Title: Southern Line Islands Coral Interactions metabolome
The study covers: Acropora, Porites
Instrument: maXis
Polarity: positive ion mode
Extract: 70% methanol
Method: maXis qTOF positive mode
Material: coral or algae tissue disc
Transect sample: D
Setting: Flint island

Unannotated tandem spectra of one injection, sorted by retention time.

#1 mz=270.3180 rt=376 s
mz,intensity
105.070,25
123.847,25
133.061,25
153.015,31
154.945,38
156.175,31
158.191,100
160.995,26
163.113,23
177.091,25
185.925,26
192.932,25
192.971,25
194.869,23
209.095,23
212.050,23
215.022,24
270.315,92

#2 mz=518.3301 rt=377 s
mz,intensity
104.108,18
109.100,8
164.154,7
176.152,8
184.009,8
184.074,100
185.071,7
211.048,8
226.108,7
258.114,8
267.117,8
302.160,8
302.215,8
335.279,8
339.252,10
353.015,9
441.251,10
518.323,8

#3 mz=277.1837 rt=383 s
mz,intensity
107.087,27
118.920,24
119.089,31
130.998,27
137.060,29
149.023,100
150.026,24
157.032,22
158.908,31
185.112,23
185.895,24
192.976,24
194.914,23
196.970,26
198.933,63
199.930,24
200.925,24
236.992,23

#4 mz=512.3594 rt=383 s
mz,intensity
104.108,92
133.061,33
136.115,41
145.104,34
148.012,47
189.092,33
198.986,37
280.901,33
284.203,31
300.267,33
302.146,34
305.251,34
349.159,32
393.853,32
411.279,34
413.810,48
509.362,47
512.356,100

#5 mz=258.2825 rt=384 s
mz,intensity
105.070,32
136.917,30
144.089,27
156.080,28
166.064,27
169.988,31
171.104,100
172.109,46
172.938,30
173.038,32
184.112,32
185.074,32
185.117,32
187.107,31
198.917,35
198.949,31
205.096,36
256.300,32

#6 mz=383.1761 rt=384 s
mz,intensity
91.061,25
147.030,25
156.038,25
159.117,38
191.031,27
219.050,25
221.118,26
226.156,27
268.958,25
293.056,46
302.148,100
303.164,25
313.170,28
313.709,26
352.944,25
367.186,26
381.262,29
383.178,26

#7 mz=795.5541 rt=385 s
mz,intensity
121.105,21
270.079,17
274.071,22
351.148,20
400.107,23
409.187,18
409.247,22
457.174,18
463.186,17
472.285,23
479.105,25
532.298,23
563.362,20
673.384,25
693.960,19
748.568,25
761.287,18
795.544,100

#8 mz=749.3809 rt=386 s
mz,intensity
117.093,100
176.934,70
211.129,57
242.279,61
249.152,61
278.179,75
281.044,54
308.189,57
329.694,61
347.165,77
349.170,70
383.167,77
421.178,62
438.271,67
472.714,66
515.390,79
527.264,80
573.193,87

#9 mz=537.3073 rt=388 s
mz,intensity
107.048,22
136.034,20
175.147,21
198.091,25
202.231,19
252.981,21
270.138,23
281.161,21
325.221,21
374.248,21
375.766,24
395.973,22
401.143,22
477.277,20
489.076,24
499.212,21
535.286,31
537.303,100

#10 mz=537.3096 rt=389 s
mz,intensity
107.970,11
134.994,10
149.099,14
157.102,13
185.039,12
214.004,9
235.121,10
285.082,15
295.106,20
299.054,9
365.132,11
370.817,11
373.120,11
379.921,10
381.785,11
426.505,13
464.554,10
537.306,100

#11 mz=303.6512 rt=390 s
mz,intensity
98.983,50
104.110,58
109.100,48
112.988,53
133.098,64
150.082,55
180.959,100
184.939,52
192.960,51
195.050,54
195.136,55
212.238,98
219.133,53
245.958,51
247.180,54
254.995,52
281.014,53
285.987,75

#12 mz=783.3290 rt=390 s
mz,intensity
104.109,36
156.038,43
212.984,30
225.086,30
323.249,29
371.154,30
371.193,29
381.048,100
383.050,30
397.107,40
425.260,51
451.274,27
480.936,28
507.244,29
578.336,31
651.275,31
652.294,27
767.373,31

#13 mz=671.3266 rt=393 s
mz,intensity
221.176,26
247.196,30
265.007,37
283.018,53
284.023,46
389.303,27
399.184,28
403.062,27
403.230,29
405.225,34
405.264,37
407.187,35
408.191,36
491.248,100
509.255,30
575.253,31
618.409,27
668.245,30

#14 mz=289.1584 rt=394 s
mz,intensity
98.979,64
104.109,66
110.960,65
111.984,60
112.992,96
120.954,57
133.036,71
136.071,64
136.922,55
146.095,54
148.048,59
155.107,62
162.946,100
199.070,59
234.968,60
249.180,82
262.934,65
266.025,79

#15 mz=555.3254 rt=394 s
mz,intensity
98.984,5
120.967,3
156.068,3
177.026,4
231.976,3
233.093,14
235.103,3
288.206,3
289.154,100
290.157,19
291.161,5
307.033,3
307.162,5
313.276,3
330.214,4
390.157,3
449.234,5
540.278,3

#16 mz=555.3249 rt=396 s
mz,intensity
123.115,20
185.117,23
233.097,39
239.237,23
258.116,22
278.219,21
279.275,22
289.154,100
311.157,21
313.275,48
365.189,25
369.125,22
374.167,20
377.129,23
438.850,20
452.971,22
459.100,20
469.901,23

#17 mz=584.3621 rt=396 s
mz,intensity
135.031,19
157.124,18
159.116,18
255.156,19
262.173,18
265.014,20
282.160,18
301.147,18
307.156,18
312.945,23
315.192,22
317.213,20
422.127,21
452.849,18
453.257,18
525.287,100
526.280,26
560.956,19

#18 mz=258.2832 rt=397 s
mz,intensity
117.076,23
118.918,33
133.838,20
137.095,23
150.949,37
158.918,23
171.106,100
172.114,53
180.920,22
184.111,22
185.109,23
195.164,20
198.091,25
198.119,23
198.917,33
212.148,20
236.934,21
256.207,79

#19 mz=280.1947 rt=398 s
mz,intensity
101.950,10
108.078,10
110.096,11
136.041,12
138.093,11
149.024,15
150.090,24
152.107,26
154.944,14
161.138,11
165.089,18
168.025,10
194.080,18
195.085,33
208.106,10
224.128,100
225.132,23
280.191,35

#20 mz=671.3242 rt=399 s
mz,intensity
98.068,36
127.109,42
203.188,41
265.008,56
275.100,42
283.018,100
330.182,43
333.176,42
343.123,38
407.168,37
491.252,45
492.260,100
509.270,41
549.858,41
651.268,46
653.296,37
669.236,42
669.431,47

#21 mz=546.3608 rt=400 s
mz,intensity
104.108,82
135.003,20
149.096,25
177.120,30
184.072,100
184.101,20
185.074,19
261.072,30
279.152,25
280.911,21
336.187,23
344.411,20
351.293,25
370.863,19
406.928,20
444.930,20
469.280,20
485.184,20

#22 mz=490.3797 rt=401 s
mz,intensity
104.107,100
133.102,12
195.058,15
220.934,12
233.193,12
236.160,12
254.109,15
261.111,16
266.084,14
292.091,13
365.150,14
401.103,12
433.219,13
438.187,14
451.735,12
456.243,12
465.223,12
490.372,66

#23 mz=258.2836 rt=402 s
mz,intensity
67.999,41
104.110,55
113.005,56
118.920,91
124.999,33
131.000,38
139.036,49
154.068,32
162.949,32
170.115,39
178.942,40
180.960,100
182.968,38
183.065,35
184.073,50
191.035,33
198.925,35
236.946,38

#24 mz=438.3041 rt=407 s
mz,intensity
93.067,14
107.083,13
122.062,12
139.118,13
165.091,14
192.104,12
203.115,17
227.010,13
251.148,12
262.854,13
263.096,15
266.285,100
267.288,36
284.294,36
284.330,16
364.267,13
402.297,14
414.208,15

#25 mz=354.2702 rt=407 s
mz,intensity
59.906,36
63.087,33
65.090,30
133.090,29
136.934,30
137.099,37
140.098,29
141.066,28
154.127,45
164.920,30
165.091,53
182.119,100
190.903,31
190.985,31
230.010,28
257.314,34
301.010,29
327.183,31

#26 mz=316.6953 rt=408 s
mz,intensity
104.106,60
109.102,56
111.095,55
112.991,49
135.056,68
147.110,56
149.028,58
150.045,59
158.033,55
177.157,60
208.206,52
210.973,52
228.975,100
233.135,65
245.110,73
260.776,65
281.248,59
305.160,61

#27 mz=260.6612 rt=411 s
mz,intensity
104.108,100
111.080,37
112.991,42
118.922,27
125.003,23
130.036,26
136.934,40
139.038,23
154.939,26
162.944,71
174.962,24
180.955,33
184.072,89
200.931,26
210.970,29
216.976,27
226.016,24
258.275,30

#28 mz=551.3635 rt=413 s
mz,intensity
104.105,36
156.078,20
184.075,100
188.111,19
195.003,29
243.210,20
254.042,21
258.282,22
347.376,20
349.978,21
399.057,19
400.935,21
408.869,19
482.208,22
485.154,19
503.928,19
507.289,22
531.367,35

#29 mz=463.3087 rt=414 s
mz,intensity
121.061,6
137.057,7
150.065,6
168.079,13
193.056,6
195.111,8
197.052,7
278.936,6
292.297,7
311.837,6
350.149,6
371.101,7
375.199,6
378.212,6
387.426,7
407.996,6
419.169,6
463.303,100

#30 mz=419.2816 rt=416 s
mz,intensity
91.054,67
121.103,79
154.939,80
156.083,92
164.075,100
171.058,68
172.070,85
174.076,68
214.065,85
222.061,77
249.180,68
253.218,85
258.154,80
284.088,68
297.082,70
299.708,79
400.341,68
405.170,67

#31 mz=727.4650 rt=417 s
mz,intensity
104.107,28
291.223,31
315.149,31
333.179,31
335.162,27
337.111,29
339.124,27
375.207,27
383.128,29
390.290,29
413.109,28
419.171,39
453.162,37
460.265,31
488.794,28
578.111,28
712.655,29
727.459,100

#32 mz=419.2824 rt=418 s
mz,intensity
105.031,9
111.042,9
117.068,9
121.109,10
127.035,9
135.123,9
163.036,11
179.137,18
199.087,10
216.920,9
217.061,14
295.185,9
307.232,10
309.195,14
315.234,10
316.231,11
396.187,17
419.278,100

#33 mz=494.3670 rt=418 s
mz,intensity
64.897,15
104.108,100
124.997,19
134.984,24
166.070,17
167.978,14
181.027,38
184.075,92
185.078,26
230.158,13
240.100,50
260.134,17
271.232,14
307.151,14
325.181,13
347.135,13
367.177,14
419.354,15

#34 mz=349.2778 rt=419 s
mz,intensity
105.068,23
107.086,24
110.107,24
123.080,100
125.097,24
133.104,23
135.089,24
155.102,24
176.120,32
179.142,73
189.100,26
220.189,31
237.112,26
237.158,24
253.161,30
293.211,27
334.299,25
347.128,25

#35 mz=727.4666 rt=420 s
mz,intensity
335.151,19
361.229,23
366.133,19
388.288,25
394.347,20
419.180,23
437.896,19
455.151,31
456.163,24
472.156,21
482.745,21
488.434,22
514.784,20
523.273,21
570.766,19
581.701,19
665.470,23
727.457,100

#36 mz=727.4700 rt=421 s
mz,intensity
104.099,71
189.035,69
199.916,63
222.027,68
223.093,66
246.136,69
270.973,66
316.193,73
372.225,71
375.261,82
387.249,65
408.293,81
411.186,100
455.153,81
528.123,79
544.207,69
572.150,63
576.724,68

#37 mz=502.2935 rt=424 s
mz,intensity
104.113,86
123.120,40
140.148,45
194.092,47
195.009,34
228.097,34
263.118,37
265.114,34
286.327,34
320.960,48
339.290,56
357.031,34
401.162,37
433.180,46
438.275,45
445.262,100
459.246,83
460.269,39

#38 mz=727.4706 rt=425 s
mz,intensity
107.972,88
132.882,72
147.040,100
179.115,74
335.119,66
345.195,72
386.995,64
397.011,79
414.142,74
437.181,67
447.258,67
475.900,79
538.040,66
589.407,67
634.248,76
643.045,67
660.995,69
668.847,67

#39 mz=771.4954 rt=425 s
mz,intensity
133.088,74
222.077,91
222.140,77
249.083,100
292.238,68
309.123,77
326.172,72
355.957,92
369.737,74
419.169,96
424.875,74
453.009,92
480.823,87
513.214,72
592.814,77
680.640,72
709.424,77
769.424,72

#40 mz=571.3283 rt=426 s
mz,intensity
103.044,13
104.105,14
149.101,13
177.091,18
233.126,15
237.155,13
258.114,16
279.155,13
291.229,30
292.235,21
293.171,84
295.142,20
301.143,100
302.145,49
310.163,14
381.875,17
461.235,13
569.335,24

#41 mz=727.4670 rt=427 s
mz,intensity
137.050,11
169.084,12
259.117,13
270.316,14
292.238,16
305.250,11
315.188,13
335.210,11
340.199,12
343.223,12
387.241,12
402.152,12
419.306,12
448.281,14
451.216,12
460.197,15
723.279,12
727.464,100

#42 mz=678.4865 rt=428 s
mz,intensity
133.090,100
147.081,45
177.111,47
209.121,46
221.132,46
234.142,57
237.112,47
291.227,85
292.240,48
317.238,45
408.306,86
419.167,47
420.199,52
457.277,52
497.679,52
517.253,48
527.186,46
640.272,45

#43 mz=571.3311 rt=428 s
mz,intensity
175.128,14
247.203,22
259.114,13
270.312,21
273.218,14
291.279,16
293.172,63
294.119,13
294.175,23
301.139,100
302.139,51
315.114,13
361.664,16
371.120,15
448.787,14
465.232,16
513.589,13
569.378,13

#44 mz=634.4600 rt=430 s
mz,intensity
139.151,47
228.109,49
229.108,69
237.167,41
246.183,41
248.217,40
269.187,40
270.316,100
301.143,70
301.179,47
306.127,41
331.224,45
363.151,60
364.224,48
388.300,44
395.205,40
459.220,48
463.730,50

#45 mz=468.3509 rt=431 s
mz,intensity
145.104,9
155.012,25
165.040,8
179.069,9
238.256,9
276.181,11
283.298,10
294.315,100
295.316,12
311.092,10
312.328,25
328.117,11
336.165,9
336.906,10
350.008,10
392.296,9
443.323,10
465.309,11

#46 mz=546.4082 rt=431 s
mz,intensity
133.086,51
143.073,37
146.983,53
147.085,41
177.138,39
184.075,47
191.123,34
195.075,39
247.204,96
270.311,43
271.160,41
276.793,39
291.234,55
293.186,44
359.295,46
482.271,34
487.283,100
494.363,43

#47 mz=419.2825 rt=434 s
mz,intensity
78.922,4
123.041,3
127.043,4
133.067,3
139.073,3
140.141,3
141.054,5
221.052,3
225.044,3
237.106,3
254.115,3
262.151,3
288.980,4
293.135,10
319.208,3
333.177,3
404.951,3
419.277,100

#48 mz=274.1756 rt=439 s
mz,intensity
99.049,12
102.934,19
118.919,19
133.102,20
136.930,100
146.100,12
154.944,11
162.950,11
176.998,13
192.953,18
210.976,12
214.990,13
216.985,12
220.154,12
226.019,12
226.974,14
229.099,12
267.990,18

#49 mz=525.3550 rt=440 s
mz,intensity
137.057,16
157.087,16
190.150,15
238.195,15
253.101,19
263.151,40
341.309,17
349.431,18
358.933,18
388.739,20
438.325,15
470.272,16
486.773,17
504.280,17
504.313,21
505.289,16
522.272,24
525.351,100

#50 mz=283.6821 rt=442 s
mz,intensity
99.114,30
104.107,100
119.085,32
135.116,30
139.031,51
151.142,29
154.068,39
155.023,38
173.038,43
196.928,33
214.984,32
216.955,37
235.130,49
237.090,42
258.122,30
260.860,32
260.917,33
280.077,33

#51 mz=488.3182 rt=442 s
mz,intensity
123.078,38
157.102,42
176.997,38
197.084,42
213.158,45
247.163,45
295.147,45
301.027,45
331.264,38
366.297,40
371.239,37
378.193,43
423.232,37
428.279,37
445.275,100
445.408,48
446.280,45
449.239,38

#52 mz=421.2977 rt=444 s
mz,intensity
98.987,48
123.029,43
157.054,43
203.024,49
212.154,45
223.096,44
274.177,42
278.076,43
295.147,42
300.892,43
305.150,57
317.103,45
386.275,43
403.286,100
404.246,43
404.290,44
419.182,43
419.275,88

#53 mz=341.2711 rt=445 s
mz,intensity
97.064,21
113.054,24
121.020,21
121.094,27
133.063,24
137.102,20
178.075,21
184.071,27
205.031,21
207.111,28
210.970,20
241.128,25
253.167,26
254.937,20
268.182,20
321.174,22
323.218,23
341.270,100

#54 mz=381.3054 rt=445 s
mz,intensity
109.100,93
121.066,68
123.083,63
125.109,67
131.002,63
151.151,64
153.128,76
179.139,62
181.148,63
195.036,63
212.154,63
225.164,68
248.038,66
293.208,68
295.151,68
303.266,100
331.279,75
363.281,82

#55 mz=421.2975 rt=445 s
mz,intensity
54.908,45
99.045,34
117.072,33
135.082,35
137.132,36
152.100,47
153.091,36
161.999,39
236.993,38
237.115,34
240.924,37
267.069,34
281.164,34
309.124,51
340.147,34
369.282,34
403.281,82
419.275,100

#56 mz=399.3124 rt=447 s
mz,intensity
89.061,22
104.107,17
122.115,14
145.101,13
154.095,13
159.106,13
162.945,18
171.118,14
175.019,17
184.075,12
192.957,13
197.160,15
241.187,15
267.178,12
298.233,13
311.299,33
393.258,13
399.307,100

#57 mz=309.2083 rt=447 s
mz,intensity
97.066,26
104.108,100
105.113,21
109.100,26
130.045,27
140.997,22
142.044,31
147.120,23
154.048,28
178.968,26
197.979,21
198.108,28
206.041,22
207.122,24
210.976,23
220.943,23
221.008,26
242.059,25

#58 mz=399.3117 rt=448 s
mz,intensity
81.869,100
121.066,97
125.095,88
136.933,93
138.063,81
151.899,93
155.116,71
179.107,91
179.973,74
183.105,90
218.094,88
235.985,83
242.056,91
281.101,81
311.156,78
311.288,76
333.187,91
351.655,91

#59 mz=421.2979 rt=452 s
mz,intensity
104.111,27
105.070,25
121.101,25
127.073,28
149.026,24
151.037,27
163.166,26
250.143,25
295.216,27
321.274,28
333.245,27
335.221,25
359.288,24
385.267,26
403.283,100
404.278,25
412.329,27
419.273,74

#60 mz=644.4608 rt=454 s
mz,intensity
132.105,16
241.199,17
321.192,19
325.181,18
341.177,31
351.185,16
374.236,18
374.300,30
376.249,28
377.235,18
388.260,18
392.862,18
410.214,18
419.249,17
535.251,17
580.919,18
585.336,16
644.456,100
